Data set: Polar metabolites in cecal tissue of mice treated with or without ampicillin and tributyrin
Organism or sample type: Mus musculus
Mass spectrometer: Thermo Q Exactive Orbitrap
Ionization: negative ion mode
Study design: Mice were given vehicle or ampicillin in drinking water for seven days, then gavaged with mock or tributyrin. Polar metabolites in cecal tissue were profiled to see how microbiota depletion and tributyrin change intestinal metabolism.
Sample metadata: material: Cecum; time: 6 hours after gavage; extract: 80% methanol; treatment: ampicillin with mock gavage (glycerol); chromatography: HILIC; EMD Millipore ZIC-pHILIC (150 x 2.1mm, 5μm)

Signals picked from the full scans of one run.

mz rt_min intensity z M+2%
125.036 4.95 2.8e6 1 -
60.009 4.95 1.5e6 - -
151.051 4.95 6.5e5 1 -
241.083 4.98 7.8e5 1 -
287.089 4.98 5.6e5 1 -
241.072 5.41 5.3e5 2 -
458.003 5.41 8.6e5 1 94
395.007 5.44 1.9e6 1 95
399.001 5.44 5.6e5 1 11
744.118 5.44 1.1e6 1 101
619.289 5.44 1.0e6 1 -
441.013 5.47 4.4e6 1 101
540.969 5.47 1.4e6 1 50
445.007 5.47 1.4e6 1 11
597.305 5.47 1.1e6 1 -
538.972 5.47 1.1e6 1 -
599.321 5.47 6.5e5 1 7
745.018 5.51 1.4e6 1 103
749.012 5.51 5.3e5 1 14
349.002 5.53 4.1e6 1 4
348.102 5.56 3.6e6 1 4
524.299 5.57 9.3e5 - -
521.006 5.63 7.7e6 1 99
525.000 5.63 2.7e6 1 12
595.289 5.63 2.1e6 1 -
522.284 5.63 6.0e5 1 -
571.289 5.66 7.1e5 1 -
514.285 5.81 3.1e7 1 4
333.008 5.83 1.5e6 1 4
124.991 5.86 1.4e7 1 1
96.960 5.86 7.0e5 - -
765.444 5.90 6.2e5 1 13
230.997 5.93 8.1e5 1 5
126.987 5.93 6.4e5 - -
61.997 5.96 5.6e5 - -
111.020 5.99 5.1e7 1 -
631.386 5.99 5.9e5 1 -
87.045 6.02 2.6e6 1 1
109.041 6.08 7.9e5 1 -
82.041 6.08 5.2e5 - -
795.455 6.33 1.1e6 1 13
121.030 6.36 1.9e6 1 -
190.054 6.39 7.5e5 1 5
57.976 6.39 5.5e5 - -
288.620 6.52 5.3e5 2 -
465.323 6.52 8.3e5 1 6
210.008 6.55 6.4e5 1 5
530.280 6.58 2.2e6 1 4
526.296 6.65 5.2e5 1 3
82.041 6.80 4.9e5 1 -
133.992 6.93 1.4e6 - -
85.030 6.96 7.0e5 1 -
541.173 7.25 9.4e5 1 4
134.047 7.27 1.3e7 1 -
312.095 7.27 7.7e6 1 1
266.089 7.27 1.4e6 1 -
533.187 7.28 9.7e5 1 4
109.041 7.37 6.5e5 - -
137.036 7.43 1.2e6 1 -
112.052 7.46 1.9e6 1 -
164.986 7.59 6.0e5 - -
469.101 7.65 6.5e5 1 -
269.046 7.68 2.1e6 1 -
441.210 7.68 1.3e6 1 8
220.101 7.71 1.7e7 1 5
110.976 7.93 8.1e5 - -
73.030 7.96 9.5e5 1 -
103.040 7.96 5.5e5 - -
82.954 7.99 1.4e6 - -
495.118 8.06 9.0e5 1 4
487.133 8.06 6.7e5 1 5
111.020 8.09 7.8e6 1 -
243.062 8.09 7.5e6 1 1
289.068 8.09 1.7e6 1 2
443.076 8.09 7.0e5 1 -
162.023 8.22 5.5e5 - -
676.338 8.22 1.3e6 1 9
87.009 8.31 1.4e6 1 -
135.031 8.38 8.3e6 1 -
115.004 8.38 1.2e6 1 -
62.997 8.38 5.5e5 - -
71.014 8.41 5.7e5 - -
239.077 8.47 5.8e5 1 3
253.051 8.50 1.2e6 1 -
106.041 8.60 4.0e6 1 -
107.036 8.60 9.3e5 - -
677.304 8.86 5.8e5 2 -
445.078 8.89 1.9e6 1 5
129.019 9.08 3.9e6 1 -
191.020 9.08 3.5e6 1 -
164.072 9.17 8.5e6 1 -
174.099 9.17 1.8e6 - -
144.103 9.24 5.3e5 - -
59.014 9.27 7.0e5 - -
130.051 9.30 5.3e5 - -
218.103 9.33 4.0e6 1 1
107.036 9.33 8.9e5 - -
88.041 9.33 7.8e5 - -
166.018 9.39 3.6e6 1 5
130.087 9.42 1.5e7 1 -
137.105 9.42 1.4e6 - -
281.099 9.42 5.1e5 1 -
296.617 9.49 2.0e6 2 -
594.242 9.52 4.0e6 1 9
103.040 9.61 1.7e6 1 -
267.073 9.64 7.8e6 1 1
135.031 9.64 8.1e5 1 -
535.155 9.65 5.2e5 1 4
106.041 9.74 3.3e6 1 -
61.988 9.77 3.5e7 - -
254.015 9.83 2.0e6 1 2
236.005 9.83 8.1e5 - -
137.105 9.86 1.3e6 - -
131.091 9.86 7.8e5 1 -
128.035 10.08 5.2e5 - -
462.192 10.09 2.1e6 1 3
187.042 10.18 6.9e6 - -
186.046 10.18 1.7e6 - -
160.062 10.18 1.2e6 - -
89.025 10.21 2.2e8 1 1
73.000 10.21 5.1e5 - -
88.997 10.24 5.0e5 - -
188.045 10.27 5.0e5 - -
242.078 10.30 6.5e5 1 -
469.123 10.41 6.2e5 1 8
391.065 10.43 5.1e5 - -
107.036 10.46 9.6e5 - -
109.041 10.46 5.7e5 - -
243.062 10.49 5.9e5 1 -
199.038 10.53 8.3e6 1 1
148.044 10.53 5.4e6 - -
154.058 10.53 8.9e5 - -
203.083 10.56 2.0e6 1 -
443.193 10.63 6.2e5 1 4
151.026 10.68 9.3e6 1 1
151.061 11.07 2.2e6 1 1
116.072 11.10 8.1e6 1 -
114.056 11.10 4.3e6 1 -
194.103 11.10 3.6e6 1 1
122.086 11.10 5.0e5 - -
152.002 11.23 1.6e6 - -
128.010 11.26 7.8e6 1 1
193.072 11.26 6.7e5 1 -
163.061 11.29 7.3e5 1 -
239.077 11.33 2.4e6 1 2
282.084 11.33 6.3e5 1 -
128.035 11.58 8.6e6 1 1
308.099 11.58 6.9e5 1 -
134.049 11.58 5.4e5 - -
155.010 11.61 1.8e6 1 -
206.103 11.61 1.6e6 1 -
146.082 11.61 9.8e5 1 -
71.014 11.68 6.6e5 - -
113.025 11.68 5.1e5 1 -
367.105 11.71 1.1e6 1 3
158.979 11.77 1.2e6 1 15
174.956 11.77 5.5e5 1 -
146.046 11.81 3.0e6 1 -
61.988 11.81 1.8e6 - -
227.067 11.81 5.5e5 1 4
157.037 11.84 1.4e6 1 -
119.035 11.90 5.3e5 1 -
189.041 11.93 5.7e6 1 1
124.991 12.00 5.8e6 1 5
179.056 12.00 1.4e6 1 -
181.072 12.16 1.2e7 1 1
371.137 12.16 2.6e6 1 3
180.067 12.16 1.5e6 - -
227.077 12.16 8.3e5 1 2
339.110 12.16 6.5e5 - -
75.009 12.16 6.2e5 - -
370.140 12.16 6.1e5 - -
221.067 12.19 1.3e6 1 -
322.123 12.19 9.5e5 1 4
149.046 12.38 1.1e7 1 1
112.986 12.45 9.2e5 - -
209.067 12.58 9.7e5 1 2
152.996 12.68 5.6e5 1 -
187.098 12.81 5.1e5 1 -
106.041 12.87 8.6e5 1 -
105.019 12.93 1.3e6 1 3
179.056 12.96 6.1e6 1 -
559.204 13.00 8.5e5 1 5
242.080 13.02 3.9e6 1 1
165.040 13.02 3.8e6 1 1
302.101 13.06 1.2e7 1 2
387.165 13.12 9.4e5 1 -
209.067 13.15 2.0e6 1 1
88.041 13.18 4.8e7 1 -
130.062 13.18 1.9e7 1 -
125.018 13.18 5.6e5 1 -
130.051 13.21 1.1e6 1 -
106.041 13.21 5.5e5 - -
290.088 13.30 1.8e6 1 2
207.051 13.30 6.0e5 - -
147.030 13.40 1.5e6 1 1
287.052 13.40 9.0e5 1 -
142.999 13.40 5.7e5 1 -
118.051 13.43 2.3e7 1 1
138.020 13.43 1.3e6 1 -
74.025 13.43 1.2e6 1 -
123.062 13.43 8.9e5 - -
72.009 13.43 6.7e5 - -
163.025 13.46 2.8e6 1 -
103.004 13.46 1.7e6 1 -
474.184 13.47 6.9e5 1 4
177.041 13.50 8.2e5 1 -
165.040 13.53 4.7e6 1 1
547.189 13.53 7.5e5 1 6
191.056 13.56 1.7e7 1 1
154.062 13.56 4.3e6 - -
401.130 13.56 8.1e5 1 3
135.030 13.59 1.0e7 1 1
245.043 13.59 3.4e6 1 2
80.917 13.59 8.4e5 - -
78.919 13.62 7.3e5 - -
106.041 13.65 8.0e5 - -
335.050 13.78 7.9e5 1 -
179.056 13.81 2.4e7 1 1
167.021 13.81 1.2e7 1 1
170.833 13.81 4.7e6 1 58
168.836 13.81 3.1e6 - -
236.078 13.81 1.1e6 1 -
174.829 13.81 9.3e5 - -
111.009 13.81 7.1e5 1 -
226.012 13.81 5.7e5 - -
96.970 13.85 1.0e7 1 37
226.996 13.85 9.1e6 1 33
191.020 13.85 3.1e6 1 -
173.009 13.85 2.0e6 1 -
208.986 13.85 1.2e6 1 33
99.009 13.85 1.2e6 1 -
59.014 13.85 7.8e5 - -
117.019 13.85 7.6e5 - -
71.014 13.85 6.5e5 - -
161.046 13.85 5.3e5 1 -
125.001 13.88 1.0e6 - -
106.041 13.88 7.1e5 - -
292.036 13.88 7.0e5 1 -
80.975 13.88 6.0e5 - -
466.124 13.88 9.3e5 1 3
197.808 13.91 7.7e7 - -
195.811 13.91 6.1e7 - -
199.805 13.91 3.7e7 - -
160.842 13.91 1.4e7 - -
162.839 13.91 1.3e7 1 32
201.802 13.91 8.1e6 - -
128.010 13.91 6.1e5 - -
145.014 13.94 2.4e6 1 -
59.014 13.94 6.1e5 - -
78.959 13.94 5.7e5 - -
106.041 13.97 1.1e6 - -
305.045 13.97 9.8e5 1 7
165.019 13.97 8.7e5 1 -
308.099 13.97 6.7e5 - -
480.140 14.01 1.2e6 1 4
124.007 14.10 2.4e8 1 4
249.022 14.10 1.3e7 1 9
79.957 14.10 3.2e6 - -
125.007 14.10 1.9e6 - -
73.002 14.10 5.4e5 - -
499.052 14.10 3.9e6 1 17
624.067 14.10 1.3e6 1 23
749.081 14.10 9.3e5 1 30
874.096 14.10 5.2e5 1 -
543.042 14.10 5.0e5 1 17
145.062 14.13 1.1e7 - -
167.997 14.13 1.0e6 - -
125.004 14.13 8.2e5 - -
127.051 14.13 6.0e5 - -
572.080 14.13 6.1e5 1 4
73.002 14.16 6.0e5 - -
146.065 14.19 6.0e5 1 -
106.041 14.25 6.9e5 - -
165.040 14.38 6.0e6 1 1
226.996 14.41 6.9e5 1 35
128.010 14.41 5.4e5 - -
262.057 14.41 5.1e5 1 -
147.030 14.45 2.3e6 - -
525.035 14.45 7.3e5 1 4
131.046 14.48 3.7e6 1 -
74.025 14.48 1.2e6 - -
113.036 14.48 5.5e5 1 -
462.093 14.64 6.4e5 1 4
664.118 14.67 4.7e6 1 6
503.069 14.67 5.1e5 1 6
195.051 14.69 1.5e7 1 2
399.095 14.69 2.0e6 1 4
106.041 14.69 5.8e5 - -
398.099 14.69 5.1e5 - -
662.102 14.70 6.6e6 1 -
540.054 14.70 6.4e6 1 4
214.049 14.72 9.7e6 1 1
104.035 14.75 9.7e6 1 -
561.112 14.76 6.5e5 1 4
174.088 14.78 3.4e6 1 -
346.056 14.78 3.3e6 1 -
378.073 14.78 5.5e5 - -
766.108 14.79 1.4e6 1 8
693.119 14.79 5.4e5 1 5
379.069 14.81 2.1e6 1 3
131.083 14.81 1.7e6 1 -
461.152 14.82 1.1e6 1 4
522.088 14.82 8.5e5 1 5
174.017 14.85 7.7e5 - -
99.009 14.85 6.2e5 - -
219.015 14.85 5.1e5 - -
173.009 14.88 8.5e5 1 -
375.038 14.88 5.9e5 1 -
142.999 14.88 4.9e5 - -
653.140 14.88 1.1e6 1 7
175.025 14.91 5.3e7 1 1
359.043 14.91 4.9e6 1 3
115.004 14.91 1.7e6 1 -
201.021 14.91 1.6e6 1 -
358.047 14.91 1.4e6 - -
106.041 14.91 6.3e5 - -
306.077 15.00 3.7e7 1 4
613.161 15.01 1.2e6 1 9
441.106 15.13 5.7e5 1 -
228.064 15.16 4.6e6 1 1
168.043 15.16 3.2e6 1 -
267.072 15.19 7.4e5 1 -
110.985 15.22 2.1e6 1 -
78.959 15.22 1.6e6 - -
257.078 15.25 7.3e5 1 -
262.057 15.29 1.8e6 1 -
146.046 15.32 7.9e7 1 1
128.035 15.32 7.1e6 1 1
102.056 15.32 2.8e6 1 -
152.060 15.32 7.3e5 - -
161.046 15.32 6.5e5 1 -
488.163 15.32 5.4e5 1 7
188.056 15.35 2.7e6 1 -
261.073 15.38 5.7e5 1 -
243.062 15.41 1.3e6 1 2
111.009 15.41 6.0e5 1 -
85.030 15.41 5.4e5 1 -
147.030 15.44 3.2e6 - -
191.020 15.44 2.8e6 - -
129.019 15.44 2.4e6 - -
87.009 15.44 1.7e6 - -
207.051 15.44 7.3e5 1 -
650.216 15.45 2.8e6 1 7
106.041 15.47 5.1e5 - -
691.212 15.48 5.7e5 1 7
225.062 15.50 6.2e6 1 -
179.056 15.50 1.4e6 1 -
160.062 15.50 5.1e5 1 -
529.158 15.54 5.9e5 1 5
549.168 15.57 1.3e7 1 6
636.200 15.57 6.0e6 1 7
503.162 15.57 5.9e6 1 5
695.189 15.57 1.2e6 1 8
132.030 15.59 2.7e7 1 1
115.004 15.59 6.3e5 - -
88.041 15.62 1.7e6 1 -
137.041 15.62 9.1e5 - -
240.051 15.62 5.6e5 1 -
533.106 15.66 5.9e5 1 5
174.041 15.68 1.3e7 1 1
273.008 15.68 4.5e6 1 4
675.176 15.75 1.2e6 1 8
171.006 15.84 1.1e7 1 -
343.020 15.84 1.6e6 1 -
363.034 15.87 6.3e5 1 4
173.009 15.90 6.8e5 1 -
323.029 15.93 9.0e5 1 3
495.043 15.94 1.3e6 1 5
558.065 15.94 1.1e6 1 4
426.022 16.03 1.0e6 1 2
357.104 16.09 7.3e5 1 4
603.159 16.10 6.7e5 1 6
224.023 16.12 1.1e6 1 5
259.013 16.12 6.9e5 - -
168.991 16.12 5.7e5 - -
96.970 16.15 8.5e6 - -
192.018 16.15 2.8e6 1 -
120.981 16.15 7.9e5 - -
606.075 16.16 2.4e7 1 5
632.100 16.16 1.0e6 1 4
843.137 16.16 5.4e5 1 6
210.029 16.19 1.4e7 1 1
78.959 16.19 1.3e7 - -
133.014 16.19 6.6e6 1 1
112.040 16.19 8.6e5 - -
117.019 16.25 1.8e7 1 1
73.030 16.25 1.3e6 1 -
106.041 16.25 7.3e5 - -
99.009 16.25 5.2e5 - -
613.140 16.25 3.0e6 1 6
242.997 16.28 1.2e6 1 -
347.040 16.28 9.4e5 1 -
103.004 16.31 3.0e6 1 1
59.014 16.31 8.9e5 - -
140.012 16.34 6.8e6 1 1
112.040 16.34 1.1e6 1 -
147.030 16.37 4.5e6 1 1
112.052 16.37 1.9e6 1 1
711.221 16.38 6.5e5 1 9
